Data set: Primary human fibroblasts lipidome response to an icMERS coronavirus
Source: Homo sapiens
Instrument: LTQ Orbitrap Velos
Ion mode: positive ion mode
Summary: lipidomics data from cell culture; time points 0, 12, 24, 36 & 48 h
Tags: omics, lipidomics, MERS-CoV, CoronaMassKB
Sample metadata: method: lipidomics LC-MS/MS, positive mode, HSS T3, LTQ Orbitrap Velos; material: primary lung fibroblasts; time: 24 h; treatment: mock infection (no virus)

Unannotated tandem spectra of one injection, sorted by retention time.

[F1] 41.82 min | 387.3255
# Other peaks (0-15%)
243.2717 / 219.2303 / 173.0317
# Main peaks (15-100%)
369.4440 / 201.1025

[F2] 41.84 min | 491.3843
# Other peaks (0-15%)
468.5450 / 466.3358 / 463.3241 / 455.4917 / 445.5332 / 435.3279 / 415.4200 / 409.1954 / 406.8620 / 405.9476 / 369.3757 / 365.3828 / 344.2701 / 319.3167 / 307.3760 / 295.0930 / 253.2598 / 165.0324 / 123.0383
# Main peaks (15-100%)
483.4891 / 482.3542 / 474.4749 / 473.4740 / 449.1793 / 447.0882 / 433.4203 / 431.2782 / 417.4611

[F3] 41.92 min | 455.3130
# Other peaks (0-15%)
421.3633 / 419.3735 / 398.3965 / 392.0022 / 389.3484 / 375.1518 / 353.9111 / 352.9531 / 334.1856 / 333.2743 / 323.3622 / 306.9795 / 303.3576 / 287.3482 / 267.2361 / 248.2064 / 175.0789 / 143.1620 / 133.1366
# Main peaks (15-100%)
447.0529 / 438.4676 / 437.2953 / 410.4319 / 397.2140 / 395.3639 / 371.2040 / 329.2610 / 315.3188

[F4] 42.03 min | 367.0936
# Main peaks (15-100%)
328.3406 / 290.1525 / 280.1469 / 245.8684 / 243.2836 / 190.2267 / 135.0938 / 124.1188 / 112.8516 / 95.0851

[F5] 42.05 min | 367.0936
# Other peaks (0-15%)
350.1536 / 348.7064 / 331.3752 / 325.3512 / 324.1405 / 307.1337 / 297.3562 / 283.3382 / 269.2639 / 267.2114 / 255.2743 / 241.2556 / 213.0431 / 199.1423 / 123.0638
# Main peaks (15-100%)
349.3318 / 340.1419 / 311.2936 / 308.9994

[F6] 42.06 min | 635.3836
# Other peaks (0-15%)
635.3856 / 429.2185 / 373.1556
# Main peaks (15-100%)
579.3224 / 523.2608 / 457.2502 / 401.1872 / 345.1245

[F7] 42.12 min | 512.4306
# Other peaks (0-15%)
476.4153 / 467.8490 / 456.3754 / 454.3545 / 438.4694 / 427.0777 / 400.2600 / 356.0409 / 330.3643
# Main peaks (15-100%)
495.5085 / 494.5061 / 452.4621 / 312.2523

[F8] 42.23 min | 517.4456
# Other peaks (0-15%)
502.5085 / 445.5381
# Main peaks (15-100%)
405.3773 / 363.3478

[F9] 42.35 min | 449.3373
# Other peaks (0-15%)
423.1273 / 401.2512 / 373.4232 / 356.3640 / 291.2193 / 259.1804
# Main peaks (15-100%)
441.4190 / 440.7911 / 433.2336 / 424.0298 / 421.3875 / 407.3939 / 404.8227 / 404.1276 / 394.3922 / 393.2779 / 388.3626 / 379.4690 / 365.3097 / 355.4194 / 353.4123 / 333.3340 / 309.0871 / 295.2693 / 290.2125 / 269.3130 / 219.2009 / 122.9403

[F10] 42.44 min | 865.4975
# Other peaks (0-15%)
847.5762 / 806.8362 / 780.7244 / 541.6595 / 510.2650 / 464.2599
# Main peaks (15-100%)
509.2173 / 463.2221

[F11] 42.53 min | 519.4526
# Other peaks (0-15%)
511.3167 / 502.6773 / 475.0168 / 463.3960 / 459.3954 / 453.7574 / 447.6607 / 435.0737 / 434.0338 / 399.4124 / 364.3562
# Main peaks (15-100%)
504.4626 / 501.4953 / 407.3770 / 406.4054 / 365.4157

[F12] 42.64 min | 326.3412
# Other peaks (0-15%)
283.1928 / 282.1400 / 281.1549 / 265.0134 / 241.9848 / 240.8833 / 199.9662 / 195.1259 / 175.0808 / 133.1732
# Main peaks (15-100%)
309.2386 / 308.2338 / 284.7846 / 267.1944 / 266.0348 / 250.9430

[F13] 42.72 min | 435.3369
# Other peaks (0-15%)
405.8211 / 399.4026 / 391.0225 / 376.3026 / 369.3707 / 308.3088 / 305.2241 / 133.0562 / 128.0375 / 99.1371
# Main peaks (15-100%)
418.5097 / 417.3562 / 377.3475 / 375.3474 / 324.9442 / 322.9874 / 320.9589 / 309.2789 / 295.3107 / 294.3354 / 291.2462 / 290.1241 / 277.2102 / 276.1929 / 141.0840 / 126.9606 / 86.1153 / 85.1071

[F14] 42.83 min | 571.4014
# Other peaks (0-15%)
562.3558 / 552.5254 / 535.5742 / 527.4388 / 524.6237 / 521.6169 / 510.0346 / 498.1609 / 497.0781 / 486.1019 / 482.5385 / 473.3045 / 441.3072 / 440.5408 / 399.2148 / 385.2891 / 339.3745 / 309.2873 / 307.0460 / 299.1305 / 287.2898 / 228.2087
# Main peaks (15-100%)
563.1510 / 554.4783 / 553.4798 / 515.6039 / 513.4761 / 511.5424

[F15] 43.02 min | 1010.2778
# Other peaks (0-15%)
993.7872 / 993.0074 / 988.9815 / 947.5804 / 656.8676 / 655.1396 / 618.4749 / 608.4390
# Main peaks (15-100%)
925.4803 / 654.2637 / 636.3501 / 340.0883

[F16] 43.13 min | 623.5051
# Main peaks (15-100%)
615.0004 / 607.4589 / 606.3565 / 605.4991 / 602.4648 / 580.1722 / 579.4612 / 577.9861 / 567.4996 / 565.5944 / 563.3127 / 549.4929 / 546.3826 / 543.3876 / 539.2466 / 533.6223 / 502.8769 / 500.5652 / 420.3622 / 368.2463 / 367.3674 / 339.3095 / 313.2769 / 269.2661 / 213.1574 / 199.1079 / 185.0197 / 157.0324

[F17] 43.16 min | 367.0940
# Main peaks (15-100%)
267.0819 / 247.9440 / 204.9561 / 151.1728 / 128.9534

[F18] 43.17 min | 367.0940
# Other peaks (0-15%)
325.0809 / 269.3053 / 255.2760 / 247.1975
# Main peaks (15-100%)
340.0997 / 309.0523 / 307.2402

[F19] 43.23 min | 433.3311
# Other peaks (0-15%)
415.3591 / 148.9520
# Main peaks (15-100%)
307.2126 / 293.1480 / 289.1140 / 275.0782 / 141.0418 / 127.0319 / 99.0640 / 85.0468

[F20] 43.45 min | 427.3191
# Other peaks (0-15%)
367.2271 / 353.1776 / 343.0766 / 313.2709 / 299.2986 / 203.0536 / 185.1317 / 128.9907 / 111.0284
# Main peaks (15-100%)
410.3306 / 409.3215 / 315.3410 / 307.2955 / 287.2572 / 269.1596 / 217.1051

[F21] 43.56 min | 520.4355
# Other peaks (0-15%)
511.9688 / 490.1624 / 484.5619 / 462.3488 / 460.0529 / 436.1390 / 435.3737
# Main peaks (15-100%)
503.4063 / 502.5033

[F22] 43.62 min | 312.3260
# Other peaks (0-15%)
284.1679 / 277.1630 / 276.1171 / 272.2509 / 270.1297 / 259.9302 / 255.0303 / 254.0616 / 252.1944 / 249.2228 / 248.3068 / 239.2055 / 228.1522 / 226.9712 / 226.0471 / 197.1883 / 190.1319 / 180.1858 / 160.9270 / 147.0547 / 129.0652 / 125.0571 / 123.8587 / 117.9997
# Main peaks (15-100%)
312.3294 / 295.2235 / 294.2945 / 253.1414

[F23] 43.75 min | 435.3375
# Other peaks (0-15%)
424.0461 / 418.3399 / 399.4162 / 391.3970 / 390.7957 / 375.0786 / 309.2922 / 305.1880 / 289.2101 / 275.0588 / 151.1320 / 143.1635 / 99.0647 / 86.1227
# Main peaks (15-100%)
426.8730 / 417.4457 / 377.4038 / 375.8848 / 322.9612 / 320.8430 / 291.2244 / 290.2173 / 277.0577 / 276.1059 / 142.1540 / 141.1372 / 128.0065 / 127.0340

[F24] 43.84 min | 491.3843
# Other peaks (0-15%)
474.4360 / 469.0178 / 461.5150 / 456.3643 / 455.4585 / 448.0585 / 446.4856 / 435.4993 / 430.2614 / 417.4966 / 405.4305 / 403.3434 / 375.3940 / 351.3193 / 327.3221 / 285.1552
# Main peaks (15-100%)
483.3440 / 473.5445 / 433.3790 / 431.4418

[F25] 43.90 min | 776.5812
# Other peaks (0-15%)
759.6188 / 717.7275 / 716.6309 / 689.4882 / 652.7451
# Main peaks (15-100%)
758.5638 / 591.7483 / 183.9886

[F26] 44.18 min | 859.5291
# Other peaks (0-15%)
772.6589 / 598.6452 / 597.7210 / 517.5580 / 285.0866 / 284.1170
# Main peaks (15-100%)
599.5841 / 577.6616 / 282.9840

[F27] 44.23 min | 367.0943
# Other peaks (0-15%)
299.9606 / 248.2877
# Main peaks (15-100%)
342.2265 / 339.2311 / 311.1645 / 284.2930 / 255.0995 / 250.8124 / 197.2084 / 190.8514 / 111.1174

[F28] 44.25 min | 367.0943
# Other peaks (0-15%)
339.3583 / 325.1075 / 293.3114 / 269.3278 / 177.2103 / 159.1698 / 123.1117
# Main peaks (15-100%)
349.3845 / 340.2426 / 311.2165 / 309.0523

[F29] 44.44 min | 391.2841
# Other peaks (0-15%)
373.4430 / 71.0879
# Main peaks (15-100%)
279.1434 / 261.0301 / 166.9703 / 148.9402 / 113.0531

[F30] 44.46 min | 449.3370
# Other peaks (0-15%)
433.3017 / 419.1898 / 417.8162 / 414.3535 / 413.4550 / 404.4708 / 403.4494 / 375.4624 / 363.1794 / 361.2875 / 325.3831 / 309.2693 / 290.3065 / 279.2397 / 235.1731 / 205.1233 / 165.1697 / 149.0954 / 142.1033 / 137.0365
# Main peaks (15-100%)
432.4129 / 431.5067 / 389.4193
